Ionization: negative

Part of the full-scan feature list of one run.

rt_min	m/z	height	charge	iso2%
9.34	376.007	3.5e5	-	-
9.34	317.016	3.1e5	-	-
9.36	352.043	5.9e4	-	-
9.36	350.984	3.6e4	-	-
9.36	375.015	4.2e5	-	-
9.36	421.081	3.2e5	-	-
9.40	351.023	1.1e5	-	-
9.40	422.101	7.7e4	-	-
9.40	351.125	4.0e4	-	-
9.40	351.004	3.6e4	-	-
9.41	233.031	4.4e5	-	-
9.41	377.000	3.2e5	-	-
9.43	419.010	1.1e5	-	-
9.43	352.038	7.1e4	-	-
9.43	381.025	6.1e4	-	-
9.43	423.080	5.7e4	-	-
9.43	330.980	4.8e4	-	-
9.43	292.068	4.2e4	-	-
9.45	436.025	1.1e5	-	-
9.45	452.981	7.9e4	-	-
9.45	551.036	7.5e4	-	-
9.45	577.033	6.2e4	-	-
9.45	362.061	5.3e4	-	-
9.45	433.007	4.9e4	-	-
9.45	559.023	4.8e4	-	-
9.45	592.993	3.9e4	-	-
9.45	355.067	3.8e4	-	-
9.46	571.055	3.8e5	-	-
9.48	361.058	4.7e5	-	-
9.48	391.015	2.5e5	-	-
9.50	454.090	1.2e5	-	-
9.50	542.065	8.3e4	-	-
9.51	373.028	3.3e5	-	-
9.51	231.063	3.1e5	-	-
9.53	534.080	8.4e4	-	-
9.53	526.073	6.2e4	-	-
9.53	406.069	4.5e4	-	-
9.53	504.092	4.7e5	1	-
9.53	374.054	3.2e5	-	-
9.53	364.043	3.2e5	-	-
9.55	254.992	1.1e5	-	-
9.55	613.165	8.2e4	-	-
9.55	490.095	4.6e4	-	-
9.55	315.013	3.8e4	-	-
9.55	688.114	3.5e4	-	-
9.55	328.059	3.8e5	-	-
9.55	272.089	2.3e5	-	-
9.55	550.061	2.0e5	-	-
9.55	449.075	1.9e5	-	-
9.57	359.021	1.6e5	-	-
9.57	635.148	1.0e5	-	-
9.57	481.102	4.2e4	-	-
9.57	288.067	3.7e4	-	-
9.57	521.133	3.6e4	-	-
9.58	88.012	4.9e5	-	-
9.58	161.046	4.1e5	-	-
9.58	482.110	3.9e5	-	-
9.58	395.054	3.8e5	-	-
9.58	350.064	2.8e5	-	-
9.58	407.065	2.3e5	-	-
9.58	551.072	2.0e5	-	-
9.60	104.036	4.5e5	-	-
9.60	367.070	2.6e5	-	-
9.60	359.067	2.3e5	-	-
9.60	345.027	1.7e5	-	-
9.60	376.052	1.7e5	-	-
9.62	309.081	1.0e5	-	-
9.62	332.063	4.9e4	-	-
9.62	483.113	4.4e4	-	-
9.62	687.163	3.8e4	-	-
9.63	390.082	4.9e5	-	-
9.63	394.053	3.7e5	-	-
9.63	349.043	3.0e5	-	-
9.63	408.060	2.3e5	-	-
9.63	346.047	2.1e5	-	-
9.63	278.061	1.6e5	-	-
9.65	665.178	4.4e5	1	6
9.65	732.141	4.3e5	-	-
9.65	165.020	3.6e5	-	-
9.65	117.008	2.1e5	-	-
9.65	102.020	1.7e5	-	-
9.65	348.048	1.4e5	-	-
9.65	344.048	9.0e4	-	-
9.68	88.004	3.7e5	-	-
9.68	157.124	2.4e5	-	-
9.68	72.993	1.7e5	-	-
9.68	275.041	1.5e5	-	-
9.68	395.053	1.4e5	-	-
9.68	322.079	1.3e5	-	-
9.68	533.115	1.1e5	-	-
9.68	320.063	9.9e4	-	-
9.68	256.237	9.6e4	-	-
9.68	344.980	7.7e4	-	-
9.70	321.047	9.3e4	-	-
9.70	121.030	4.3e5	-	-
9.70	489.070	2.4e5	1	-
9.70	372.039	2.3e5	-	-
9.70	353.037	1.6e5	-	-
9.70	507.080	9.6e4	-	-
9.70	239.060	8.9e4	-	-
9.70	489.143	8.4e4	-	-
9.70	324.066	8.3e4	-	-
9.70	391.086	7.7e4	-	-
9.70	536.057	7.4e4	-	-
9.73	78.959	4.5e5	-	-
9.73	344.061	4.2e5	1	-
9.73	505.145	3.9e5	1	4
9.73	116.983	3.4e5	-	-
9.73	119.035	3.3e5	-	-
9.73	193.036	3.0e5	-	-
9.73	717.193	2.9e5	-	-
9.73	355.053	2.2e5	-	-
9.73	349.020	1.1e5	-	-
9.73	377.043	1.1e5	-	-
9.73	249.172	1.1e5	-	-
9.73	226.997	9.6e4	-	-
9.74	315.082	1.3e5	-	-
9.74	688.216	6.7e4	1	-
9.75	318.052	3.4e5	-	-
9.75	242.080	2.0e5	-	-
9.75	152.012	2.0e5	-	-
9.75	167.036	1.6e5	-	-
9.75	283.265	1.4e5	-	-
9.75	130.088	1.3e5	-	-
9.75	409.100	8.0e4	-	-
9.75	309.047	6.1e4	-	-
9.75	451.090	5.2e4	-	-
9.75	393.039	4.4e4	-	-
9.77	338.045	8.3e4	-	-
9.77	129.039	4.8e5	-	-
9.77	145.999	3.9e5	-	-
9.77	122.985	3.7e5	-	-
9.77	168.028	3.6e5	-	-
9.77	146.095	2.1e5	-	-
9.77	245.063	1.7e5	-	-
9.77	130.015	1.5e5	-	-
9.77	175.967	1.1e5	-	-
9.77	265.020	9.5e4	-	-
9.77	280.036	9.4e4	-	-
9.77	226.049	8.7e4	-	-
9.77	241.218	8.0e4	-	-
9.77	367.029	7.8e4	-	-
9.77	228.065	7.3e4	-	-
9.77	406.094	7.0e4	-	-
9.77	344.980	6.4e4	-	-
9.77	351.094	6.2e4	-	-
9.77	344.032	5.8e4	-	-
9.80	320.052	1.8e5	-	-
9.80	279.053	1.2e5	-	-
9.80	206.031	1.2e5	-	-
9.80	138.020	8.5e4	-	-
9.80	225.065	7.1e4	-	-
9.80	362.050	6.9e4	-	-
9.80	494.970	6.1e4	-	-
9.80	230.067	5.3e4	-	-
9.80	303.017	4.7e4	-	-
9.80	254.249	4.6e4	-	-
9.82	360.027	2.3e5	-	-
9.82	261.073	2.2e5	-	-
9.82	156.031	1.6e5	-	-
9.82	137.035	1.4e5	-	-
9.82	370.060	9.8e4	-	-
9.82	491.129	9.5e4	-	-
9.82	374.087	9.0e4	-	-
9.82	190.951	8.3e4	-	-
9.82	327.018	7.6e4	-	-
9.82	278.002	7.1e4	-	-
9.82	394.081	6.7e4	-	-
9.82	454.103	6.5e4	-	-
9.82	264.161	6.3e4	-	-
9.82	343.092	6.1e4	-	-
9.82	505.065	5.0e4	-	-
9.82	373.058	4.6e4	-	-
9.85	84.009	1.4e5	-	-
9.85	123.902	1.3e5	-	-
9.85	179.020	1.2e5	-	-
9.85	112.041	1.0e5	-	-
9.85	301.046	9.7e4	-	-
9.85	405.049	5.6e4	-	-
9.85	339.048	5.0e4	-	-
9.85	317.033	4.9e4	-	-
9.85	402.049	4.6e4	-	-
9.85	405.068	4.0e4	-	-
9.87	265.057	1.7e5	-	-
9.87	238.979	1.4e5	-	-
9.87	199.171	2.0e5	-	-
9.87	129.056	1.4e5	-	-
9.87	261.062	1.2e5	-	-
9.87	566.115	1.1e5	-	-
9.87	277.145	7.7e4	-	-
9.87	390.999	6.9e4	-	-
9.87	129.092	6.7e4	-	-
9.87	308.063	6.4e4	-	-
9.87	533.139	6.2e4	-	-
9.87	536.103	5.8e4	-	-
9.87	262.077	4.8e4	-	-
9.87	280.983	4.6e4	-	-
9.87	476.083	4.2e4	-	-
9.90	219.176	2.3e5	-	-
9.90	88.040	2.2e5	-	-
9.90	171.103	1.6e5	-	-
9.90	115.077	1.2e5	-	-
9.90	227.202	1.2e5	-	-
9.90	157.051	1.0e5	-	-
9.90	171.067	9.6e4	-	-
9.90	205.961	8.3e4	-	-
9.90	235.046	8.0e4	-	-
9.90	334.126	7.7e4	-	-
9.90	293.052	6.3e4	-	-
9.90	230.987	6.1e4	-	-
9.90	506.065	5.5e4	-	-
9.90	388.071	5.4e4	-	-
9.90	133.027	5.1e4	-	-
9.90	479.086	5.1e4	-	-
9.90	392.097	4.4e4	-	-
9.90	388.034	3.6e4	-	-
9.90	341.063	3.5e4	-	-
9.90	323.043	3.5e4	-	-
9.92	550.118	3.3e5	1	-
9.92	330.045	1.9e5	-	-
9.92	300.050	1.4e5	-	-
9.92	568.131	1.4e5	-	-
9.92	122.025	9.9e4	-	-
9.92	100.012	9.7e4	-	-
9.92	367.077	9.4e4	-	-
9.92	556.107	8.3e4	-	-
9.92	340.061	8.2e4	-	-
9.92	86.025	7.5e4	-	-
9.92	348.075	7.2e4	1	-
9.92	233.031	7.1e4	-	-
9.92	100.986	6.7e4	-	-
9.92	453.089	6.4e4	-	-
9.92	228.064	5.1e4	-	-
9.92	410.012	5.0e4	-	-
9.92	233.155	4.9e4	-	-
9.92	588.097	4.9e4	-	-
9.92	244.986	4.3e4	-	-
9.92	363.983	4.2e4	-	-
9.92	394.032	3.9e4	-	-
9.92	494.970	3.9e4	-	-
9.95	461.075	3.0e5	1	-
9.95	530.105	8.5e4	-	-
9.95	187.008	7.3e4	-	-
9.95	363.057	4.9e4	-	-
9.95	390.081	4.6e4	-	-
9.95	499.094	4.1e4	-	-
9.95	497.095	3.7e4	-	-
9.97	435.079	3.3e5	-	-
9.97	302.052	8.6e4	1	-
9.97	205.036	8.5e4	-	-
9.97	364.070	7.1e4	-	-
9.97	385.089	6.3e4	-	-
9.97	175.076	6.2e4	-	-
9.97	509.096	5.4e4	-	-
9.97	289.038	5.2e4	-	-
9.97	279.061	4.8e4	-	-
9.97	478.090	4.5e4	-	-
9.97	366.069	3.9e4	-	-
9.97	248.984	3.9e4	-	-
9.97	259.046	3.6e4	-	-
9.97	366.866	3.6e4	-	-
9.97	562.096	3.4e4	-	-
10.00	98.025	2.3e5	-	-
10.00	113.036	1.3e5	-	-
10.00	112.999	8.1e4	-	-
10.00	571.055	3.5e4	-	-
10.01	369.021	1.0e5	-	-
10.02	166.055	2.4e5	-	-
10.02	175.050	1.8e5	-	-
10.02	95.980	1.7e5	-	-
10.02	118.999	1.6e5	-	-
10.02	80.965	1.2e5	-	-
10.02	185.112	1.1e5	-	-
10.02	100.041	9.3e4	-	-
10.02	477.070	9.1e4	1	-
10.02	460.079	9.1e4	-	-
10.02	111.020	8.9e4	-	-
10.02	382.081	7.1e4	-	-
10.02	104.036	7.0e4	-	-
10.02	154.088	7.0e4	-	-
10.02	129.031	6.6e4	-	-
10.02	394.977	4.8e4	-	-
10.02	436.082	4.8e4	-	-
10.02	363.074	4.7e4	-	-
10.02	250.146	3.9e4	-	-
10.02	269.249	3.6e4	-	-
10.02	380.037	3.5e4	-	-
10.04	218.031	3.9e5	-	-
10.04	387.068	3.4e5	-	-
10.04	278.999	1.9e5	-	-
10.04	78.959	1.5e5	-	-
10.04	157.087	1.4e5	-	-
10.04	138.020	1.0e5	-	-
10.04	130.088	9.8e4	-	-
10.04	706.141	9.7e4	-	-
10.04	343.021	8.9e4	-	-
10.04	527.107	7.9e4	-	-
10.04	380.065	7.1e4	-	-
10.04	144.031	6.0e4	-	-
10.04	101.036	5.0e4	-	-
10.04	425.017	4.1e4	-	-
10.04	476.073	4.0e4	-	-
10.04	367.240	3.8e4	-	-
10.04	273.025	3.6e4	-	-
10.07	143.108	1.7e5	-	-
10.07	191.011	1.5e5	-	-
10.07	279.053	1.3e5	-	-
10.07	96.009	9.9e4	-	-
10.07	234.026	5.0e4	-	-
10.07	254.250	4.3e4	-	-
10.07	125.900	4.2e4	-	-
10.07	373.027	3.9e4	-	-
10.07	564.960	3.6e4	-	-
10.07	116.072	3.5e4	-	-
10.09	427.026	2.0e5	-	-
10.09	127.999	1.8e5	-	-
10.09	389.035	1.7e5	-	-
10.09	495.081	1.2e5	-	-
10.09	249.062	1.1e5	-	-
10.09	114.056	8.0e4	-	-
10.09	355.025	6.2e4	-	-
10.09	525.091	4.7e4	-	-
10.09	405.049	4.5e4	-	-
10.09	330.980	4.2e4	-	-
10.09	156.067	4.1e4	-	-
10.09	379.069	4.0e4	-	-
10.12	376.058	1.6e5	-	-
10.12	267.073	1.4e5	-	-
10.12	81.046	9.5e4	-	-
10.12	259.023	7.5e4	-	-
10.12	180.990	6.3e4	-	-
10.12	123.057	4.9e4	-	-
10.12	381.084	4.8e4	-	-
10.12	297.048	4.2e4	-	-
10.12	494.084	4.0e4	-	-
10.12	511.075	3.8e4	-	-
10.12	440.087	3.7e4	-	-
10.12	598.037	3.7e4	-	-
10.12	235.171	3.7e4	-	-
10.14	624.040	5.3e4	-	-
10.14	83.014	3.9e5	-	-
10.14	145.051	1.0e5	-	-
10.14	319.032	5.5e4	-	-
10.14	154.015	5.5e4	-	-
10.14	135.045	5.4e4	-	-
10.14	152.012	3.6e4	-	-
10.17	191.013	1.1e5	-	-
10.17	174.013	1.0e5	-	-
10.17	407.045	8.8e4	-	-
10.17	193.036	8.7e4	-	-
10.17	143.035	7.5e4	-	-
10.17	102.028	6.5e4	-	-
10.17	454.573	5.9e4	2	-
10.17	385.038	5.5e4	-	-
10.17	324.027	4.8e4	-	-
10.17	129.092	4.7e4	-	-
10.17	447.992	4.5e4	-	-
10.17	204.015	4.3e4	-	-
10.17	481.084	3.8e4	-	-
10.19	523.075	6.0e4	-	-
10.19	440.074	5.3e4	-	-
10.19	112.040	5.0e4	-	-
10.19	213.186	4.5e4	-	-
10.19	314.042	4.1e4	-	-
10.21	453.016	5.4e4	-	-
10.22	175.088	2.7e5	-	-
10.22	334.047	1.6e5	-	-
10.22	147.049	1.3e5	-	-
10.22	332.063	1.2e5	-	-
10.22	275.041	1.1e5	-	-
10.22	327.034	1.0e5	-	-
10.22	291.053	9.1e4	-	-
10.22	130.088	8.5e4	-	-
10.22	304.068	8.2e4	-	-
10.22	340.061	7.7e4	1	-
10.22	346.057	7.5e4	-	-
10.22	321.028	7.0e4	-	-
10.22	493.065	7.0e4	-	-
10.22	258.062	5.8e4	-	-
10.22	395.055	5.5e4	-	-
10.22	124.040	5.5e4	-	-
10.22	307.048	4.8e4	-	-
10.22	254.249	4.5e4	-	-
10.22	295.068	3.7e4	-	-
10.22	404.028	3.5e4	-	-
10.24	441.070	1.8e5	1	-
10.24	331.049	3.2e5	-	-
10.24	303.033	2.5e5	2	-
10.24	88.988	1.7e5	-	-
10.24	166.044	8.2e4	-	-
10.24	330.053	7.5e4	-	-
10.24	364.058	7.1e4	-	-
10.24	288.976	6.1e4	-	-
10.24	345.045	4.6e4	-	-
10.24	168.082	4.0e4	-	-
10.24	323.044	3.6e4	-	-
10.24	359.062	3.6e4	-	-
10.24	333.028	3.6e4	-	-
10.24	616.139	3.6e4	-	-
10.24	208.951	3.4e4	-	-
